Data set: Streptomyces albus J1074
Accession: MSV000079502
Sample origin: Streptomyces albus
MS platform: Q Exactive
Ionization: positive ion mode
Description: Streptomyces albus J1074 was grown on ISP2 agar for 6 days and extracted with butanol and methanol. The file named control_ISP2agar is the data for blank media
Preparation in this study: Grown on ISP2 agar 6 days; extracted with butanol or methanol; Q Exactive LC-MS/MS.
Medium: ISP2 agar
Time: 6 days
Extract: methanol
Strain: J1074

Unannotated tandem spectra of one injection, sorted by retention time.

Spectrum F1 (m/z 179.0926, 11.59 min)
95.061[157]
97.040[32]
110.071[26]
120.056[27]
137.082[999]
138.066[25]
161.082[31]
179.093[200]

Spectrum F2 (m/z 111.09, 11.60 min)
88.005[968]
97.010[380]
111.092[999]

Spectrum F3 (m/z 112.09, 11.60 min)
85.077[37]
88.005[47]
89.002[999]
95.061[38]
98.008[304]
112.087[652]

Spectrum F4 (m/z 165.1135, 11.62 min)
83.061[370]
107.061[314]
124.087[309]
148.087[746]
165.113[999]

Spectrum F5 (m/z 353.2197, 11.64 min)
83.061[21]
124.087[170]
148.087[103]
230.140[999]
306.906[39]

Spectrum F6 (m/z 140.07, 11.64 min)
98.962[159]
111.969[101]
116.972[999]
126.968[25]
140.068[36]

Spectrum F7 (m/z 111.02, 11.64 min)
88.005[999]
97.010[296]
98.962[32]

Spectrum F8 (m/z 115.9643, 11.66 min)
92.948[290]
98.962[38]
115.964[999]

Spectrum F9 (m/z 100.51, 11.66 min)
86.942[44]
89.002[999]
98.008[330]

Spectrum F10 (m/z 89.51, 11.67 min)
87.005[999]
87.506[30]

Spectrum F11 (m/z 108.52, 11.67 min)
85.007[97]
86.007[999]
88.953[37]
95.012[53]

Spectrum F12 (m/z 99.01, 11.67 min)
87.005[999]
88.005[355]
90.948[90]
96.010[64]
97.010[146]

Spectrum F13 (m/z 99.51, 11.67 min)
84.946[67]
87.004[94]
88.005[999]
97.010[481]
97.955[23]

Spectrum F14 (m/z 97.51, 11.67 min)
86.007[999]
88.953[118]
95.012[64]

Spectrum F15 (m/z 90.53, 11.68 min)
84.946[165]
87.005[78]
88.005[999]

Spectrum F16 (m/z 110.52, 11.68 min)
87.005[999]
88.005[199]
90.948[35]
96.010[42]
97.010[49]

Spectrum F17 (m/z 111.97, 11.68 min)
88.005[67]
88.953[65]
89.002[999]
97.010[27]
98.008[365]
100.957[30]
111.969[138]

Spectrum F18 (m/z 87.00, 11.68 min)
85.007[999]

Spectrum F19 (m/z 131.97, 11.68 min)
88.005[569]
89.002[173]
90.904[964]
90.948[170]
97.010[180]
98.007[54]
99.004[44]
100.014[32]
108.914[36]
113.964[999]
115.964[181]
117.960[69]
121.966[158]
122.019[136]

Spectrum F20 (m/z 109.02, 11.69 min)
86.007[999]
88.953[36]
95.012[81]

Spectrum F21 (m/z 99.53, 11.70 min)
84.946[42]
87.005[73]
88.005[999]
97.010[356]

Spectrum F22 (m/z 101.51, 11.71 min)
80.996[55]
83.050[109]
83.930[28]
88.024[426]
89.003[85]
90.001[999]
99.006[301]

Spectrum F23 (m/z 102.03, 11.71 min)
80.996[31]
81.996[49]
83.930[37]
85.018[43]
88.024[999]
90.001[548]
91.001[215]
97.008[31]
99.006[155]
100.006[42]

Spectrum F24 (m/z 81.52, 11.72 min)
80.932[108]
81.018[920]
81.046[68]
81.053[136]
81.070[999]

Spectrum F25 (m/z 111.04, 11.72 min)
87.005[165]
88.005[999]
97.010[340]

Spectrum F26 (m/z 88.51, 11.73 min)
86.007[999]

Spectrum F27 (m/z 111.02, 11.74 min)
87.005[220]
88.005[999]
97.010[315]

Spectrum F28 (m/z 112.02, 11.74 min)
88.005[61]
88.953[115]
89.002[999]
97.010[24]
98.008[406]

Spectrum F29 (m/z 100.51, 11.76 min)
83.050[34]
83.086[42]
86.004[28]
86.942[32]
88.005[35]
89.002[999]
98.008[372]

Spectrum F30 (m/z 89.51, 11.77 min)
87.005[999]
87.506[29]

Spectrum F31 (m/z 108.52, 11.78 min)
81.070[42]
85.007[114]
85.946[31]
86.007[999]
88.005[54]
88.953[42]
95.012[49]

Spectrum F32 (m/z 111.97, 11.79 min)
88.005[58]
88.953[332]
89.002[999]
97.010[20]
98.008[359]
111.969[251]

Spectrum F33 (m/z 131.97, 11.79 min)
80.993[50]
86.097[74]
88.005[294]
89.002[101]
90.904[738]
90.948[325]
97.010[91]
99.004[259]
104.009[46]
108.914[48]
113.964[999]
115.964[65]
121.966[171]
122.019[594]

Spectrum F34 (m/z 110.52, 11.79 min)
85.007[21]
87.005[999]
88.005[169]
90.948[35]
96.010[62]
97.010[49]

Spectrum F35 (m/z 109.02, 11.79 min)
81.071[42]
86.007[999]
88.953[36]
95.012[38]

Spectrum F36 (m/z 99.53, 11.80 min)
81.070[30]
84.946[24]
87.005[78]
88.005[999]
90.948[21]
97.010[415]

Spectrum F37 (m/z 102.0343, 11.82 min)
83.930[57]
84.045[52]
84.053[40]
85.029[40]
88.024[999]
90.001[482]
91.001[322]
97.008[799]
99.007[203]
100.006[33]

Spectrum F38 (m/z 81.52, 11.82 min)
81.018[999]
81.045[50]
81.070[820]

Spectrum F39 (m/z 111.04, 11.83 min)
87.005[147]
88.005[999]
97.010[284]

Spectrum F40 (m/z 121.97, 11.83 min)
80.946[928]
98.956[252]
116.966[999]
121.966[35]

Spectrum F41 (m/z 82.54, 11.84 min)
80.035[999]
80.945[163]

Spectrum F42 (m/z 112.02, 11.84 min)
88.005[75]
88.953[321]
89.002[999]
98.008[279]

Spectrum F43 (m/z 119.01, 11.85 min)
85.007[276]
85.946[27]
91.055[999]
113.964[26]

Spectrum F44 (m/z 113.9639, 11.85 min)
90.948[618]
91.002[12]
113.964[999]

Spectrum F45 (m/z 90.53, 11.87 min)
84.946[125]
87.005[128]
88.005[999]

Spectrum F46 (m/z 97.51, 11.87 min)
86.007[999]
88.953[101]
90.948[83]
95.012[89]

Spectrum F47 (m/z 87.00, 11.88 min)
85.007[999]

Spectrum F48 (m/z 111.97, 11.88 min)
88.005[93]
88.953[786]
89.002[999]
98.008[306]
106.963[44]
107.001[36]
111.969[519]

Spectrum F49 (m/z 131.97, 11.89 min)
80.946[55]
86.097[103]
88.005[161]
89.002[62]
90.904[748]
90.948[360]
99.004[218]
104.009[45]
108.914[53]
113.964[999]
115.964[47]
116.966[64]
121.966[84]
122.019[556]

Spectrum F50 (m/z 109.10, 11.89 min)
81.034[49]
81.070[193]
86.007[999]
88.953[24]
89.002[48]
95.012[39]
107.086[20]
109.101[539]

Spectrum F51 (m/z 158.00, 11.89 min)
88.953[27]
97.008[293]
102.092[117]
106.992[934]
111.969[188]
113.964[43]
125.003[999]
129.979[34]
139.963[28]
158.003[51]

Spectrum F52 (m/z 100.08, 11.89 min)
81.946[13]
82.066[8]
83.086[50]
86.004[9]
88.005[160]
89.002[261]
97.010[56]
98.008[83]
98.060[9]
100.076[999]

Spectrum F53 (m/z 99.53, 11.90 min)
80.946[88]
81.070[58]
84.946[30]
87.005[93]
88.005[999]
90.948[22]
97.010[359]

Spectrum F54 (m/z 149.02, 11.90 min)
89.940[40]
93.034[11]
97.960[16]
107.951[33]
111.045[5]
114.971[6]
115.970[103]
121.029[165]
121.966[26]
125.961[15]
130.966[63]
131.049[14]
138.986[59]
149.023[999]

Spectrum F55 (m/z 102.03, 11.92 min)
83.930[37]
84.045[25]
84.053[49]
85.029[48]
88.024[391]
90.001[326]
91.001[156]
97.008[999]
99.006[170]

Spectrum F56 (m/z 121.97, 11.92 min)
80.946[914]
98.956[236]
116.966[999]

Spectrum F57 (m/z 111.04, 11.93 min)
83.050[29]
87.005[145]
88.005[999]
93.070[49]
97.010[267]

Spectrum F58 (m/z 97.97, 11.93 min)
86.007[83]
87.005[999]
90.948[136]
96.010[53]

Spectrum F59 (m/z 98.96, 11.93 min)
80.946[135]
81.070[69]
87.005[999]
88.005[84]
89.940[23]
90.948[68]
96.010[71]
97.010[31]

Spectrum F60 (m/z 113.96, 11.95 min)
90.948[626]
113.964[999]
